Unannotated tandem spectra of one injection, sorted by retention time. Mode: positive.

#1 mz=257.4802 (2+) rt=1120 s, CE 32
- Very strong: 180.962; 196.956; 210.971
- Strong: 125.027; 194.977; 202.885; 217.885; 218.882; 224.988
- Medium: 51.941; 67.935; 80.948; 166.947; 182.939; 203.884; 210.929; 214.967; 216.876; 219.880; 227.454; 243.000; 243.054

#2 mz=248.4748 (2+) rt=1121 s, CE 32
- Very strong: 188.022; 227.451
- Strong: 146.975; 147.991; 159.066; 189.007; 220.445; 227.953; 234.028; 236.457; 289.918
- Medium: 69.070; 96.937; 99.044; 115.075; 186.007; 217.007; 220.945; 229.450; 233.157; 236.959; 241.863

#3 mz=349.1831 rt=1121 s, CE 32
- Very strong: 349.183
- Medium: 200.879; 218.890; 272.983; 302.947; 320.960
- Weak: 64.977; 80.948; 95.100; 139.015; 201.884; 215.024; 216.874; 232.905; 302.787; 303.959; 334.970

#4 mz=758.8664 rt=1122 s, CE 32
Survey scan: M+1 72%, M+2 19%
- Very strong: 184.073
- Medium: 86.096; 125.000; 185.076
- Weak: 60.081; 439.918; 598.893

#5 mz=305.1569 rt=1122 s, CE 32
- Very strong: 220.884; 305.158
- Strong: 202.873; 218.868
- Medium: 51.940; 67.935; 84.937; 201.866; 203.879; 216.890; 219.874; 221.885; 230.867; 234.900; 242.905; 290.962
- Weak: 102.948; 184.862; 217.855; 232.883; 276.854; 277.851

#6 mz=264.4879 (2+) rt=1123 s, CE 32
- Very strong: 227.452
- Strong: 227.952; 234.459; 236.457
- Medium: 74.938; 96.937; 128.964; 135.970; 146.975; 208.881; 209.878; 210.878; 218.447; 220.443; 220.946; 226.956; 229.449; 234.960; 236.956; 241.861; 243.464; 289.917

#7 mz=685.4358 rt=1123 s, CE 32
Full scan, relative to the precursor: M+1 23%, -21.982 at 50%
- Very strong: 685.433
- Weak: 80.948; 80.978; 286.892; 317.210; 670.409

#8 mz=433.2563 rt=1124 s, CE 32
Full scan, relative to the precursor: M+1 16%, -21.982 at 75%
- Very strong: 433.258
- Weak: 80.948; 82.895; 86.096; 90.977; 98.985; 184.075; 310.930; 404.918

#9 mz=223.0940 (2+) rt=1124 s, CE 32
- Very strong: 225.043
- Strong: 223.094
- Medium: 87.081; 118.981; 127.957; 131.001; 132.979; 145.967; 149.022; 158.995; 159.983; 163.005; 177.006; 189.009; 191.022; 195.079; 205.002; 207.032; 227.023
- Weak: 134.958; 176.975; 186.990

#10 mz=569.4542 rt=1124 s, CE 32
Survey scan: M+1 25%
- Very strong: 569.459
- Weak: 216.175; 244.143; 302.792; 513.394; 543.028

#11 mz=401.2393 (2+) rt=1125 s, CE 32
- Very strong: 216.955
- Strong: 57.070; 196.930; 214.940; 215.957; 260.110; 311.295; 476.175; 603.529
- Medium: 71.086; 81.070; 83.085; 95.086; 97.101; 109.101; 121.101; 135.117; 265.256; 271.984; 272.981; 312.297; 475.180

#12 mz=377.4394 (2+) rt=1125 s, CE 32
- Very strong: 349.409
- Strong: 340.403; 349.907; 358.415
- Medium: 202.875; 218.870; 260.934; 278.943; 296.952; 298.949; 312.372; 316.961; 321.377; 321.875; 328.399; 328.901; 337.406; 340.904; 348.915; 356.417; 356.915; 358.913

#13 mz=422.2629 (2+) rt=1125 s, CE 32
- Very strong: 340.180; 504.346
- Strong: 86.097; 163.016; 184.073; 366.195; 478.327
- Medium: 63.509; 66.826; 78.110; 80.948; 92.670; 125.000; 130.408; 155.962; 179.931; 189.004; 190.007; 279.982; 379.970; 505.348; 530.365

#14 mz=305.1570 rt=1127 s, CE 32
- Very strong: 220.884; 305.158
- Strong: 202.873; 218.868
- Medium: 51.940; 67.935; 84.938; 201.865; 203.880; 216.891; 217.858; 219.875; 221.885; 230.868; 234.900; 242.905; 290.963
- Weak: 184.863; 232.885; 272.949; 276.850; 277.854

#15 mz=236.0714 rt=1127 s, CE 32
- Very strong: 107.962; 174.006
- Strong: 108.959; 125.971; 175.997; 176.022
- Medium: 51.940; 83.930; 86.096; 89.951; 105.033; 106.943; 106.964; 118.943; 121.978; 127.967; 130.943; 189.957; 193.999; 207.966; 208.047; 221.955

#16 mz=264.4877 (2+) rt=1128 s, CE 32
- Very strong: 227.451
- Strong: 227.952; 234.460; 236.457
- Medium: 57.935; 74.938; 96.938; 128.964; 146.975; 208.882; 209.878; 210.880; 218.446; 220.444; 220.946; 229.449; 229.951; 234.959; 236.956; 241.862; 243.465; 289.918

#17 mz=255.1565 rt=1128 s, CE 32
- Very strong: 255.159
- Strong: 87.080
- Medium: 75.936; 76.933; 80.948; 98.985; 152.985; 186.940; 195.104; 196.958; 199.134; 199.889; 200.898; 209.013; 212.882; 216.893; 223.095; 227.026; 230.890; 241.038

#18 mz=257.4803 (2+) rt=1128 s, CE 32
- Very strong: 180.962; 196.957; 210.972
- Strong: 80.948; 125.027; 194.977; 202.886; 218.884; 224.989
- Medium: 67.935; 147.118; 161.134; 166.946; 175.146; 199.873; 200.896; 203.883; 216.884; 217.883; 219.880; 227.453; 243.001

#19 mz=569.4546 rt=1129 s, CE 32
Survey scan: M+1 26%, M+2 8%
- Very strong: 569.462
- Weak: 61.964; 80.948; 90.977; 158.966; 244.146; 284.168; 302.804; 333.071; 343.346; 468.566; 513.408; 541.461

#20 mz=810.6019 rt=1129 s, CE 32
- Very strong: 184.074
- Medium: 86.096; 125.000; 146.982
- Weak: 810.591

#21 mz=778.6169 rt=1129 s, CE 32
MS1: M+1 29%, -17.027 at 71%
- Very strong: 778.617
- Weak: 184.075; 203.053; 598.555; 616.558

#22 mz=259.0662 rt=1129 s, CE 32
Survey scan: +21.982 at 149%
- Very strong: 215.040; 245.051
- Strong: 185.029
- Medium: 67.935; 167.018; 183.017; 197.029; 201.027; 201.864; 218.868; 219.876; 220.885; 227.053; 231.040
- Weak: 51.940; 80.948; 83.930; 84.938; 102.949; 170.118; 203.880; 212.975

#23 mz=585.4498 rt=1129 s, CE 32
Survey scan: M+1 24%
- Very strong: 585.450
- Weak: 65.046; 65.053; 211.199; 243.139; 302.807; 511.378; 529.391; 552.458

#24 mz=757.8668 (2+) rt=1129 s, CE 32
- Very strong: 184.074
- Strong: 264.269; 598.892
- Medium: 265.272; 405.868; 439.916; 577.577; 594.897; 596.892; 599.897; 612.904; 739.624; 757.865; 916.851
- Weak: 125.001; 374.732; 435.925; 437.922; 453.924; 559.560; 584.898; 917.833

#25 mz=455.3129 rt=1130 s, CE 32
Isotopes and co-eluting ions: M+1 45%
- Very strong: 203.881; 302.759; 411.864
- Strong: 76.018; 80.947; 171.874

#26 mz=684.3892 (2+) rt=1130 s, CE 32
- Very strong: 204.088; 264.269; 302.816
- Strong: 133.240; 138.056; 143.017; 186.077; 226.249; 604.609

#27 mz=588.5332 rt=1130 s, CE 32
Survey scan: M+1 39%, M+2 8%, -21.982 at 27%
- Very strong: 588.533
- Weak: 147.120

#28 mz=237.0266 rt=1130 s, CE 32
- Very strong: 108.959
- Strong: 106.944; 223.063
- Medium: 71.049; 73.046; 76.933; 90.976; 93.936; 94.944; 120.959; 122.975; 126.970; 148.973; 150.990; 160.974; 161.009; 177.004; 191.023; 204.999; 207.070; 209.030; 222.953

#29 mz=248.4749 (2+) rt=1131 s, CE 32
- Very strong: 188.022; 227.452
- Strong: 146.974; 147.991; 159.065; 189.007; 220.443; 227.953; 234.029; 236.457; 289.917
- Medium: 80.948; 96.937; 99.045; 116.984; 186.005; 193.996; 216.020; 220.946; 229.449; 233.152; 236.958

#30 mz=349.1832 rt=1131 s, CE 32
- Very strong: 349.183
- Medium: 200.878; 216.872; 218.891; 272.981; 302.946; 320.959
- Weak: 80.948; 139.016; 168.981; 199.871; 217.879; 250.968; 268.990; 284.941; 302.788; 338.972

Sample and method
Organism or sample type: Homo sapiens
MS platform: Thermo Q Exactive HF-X Orbitrap
Preparation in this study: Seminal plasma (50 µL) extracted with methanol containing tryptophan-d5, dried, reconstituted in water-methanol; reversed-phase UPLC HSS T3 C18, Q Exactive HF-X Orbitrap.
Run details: material: seminal plasma; birth outcome: Not-live birth; clinical group: normal semen quality; seminal quality: NSQ
Dataset: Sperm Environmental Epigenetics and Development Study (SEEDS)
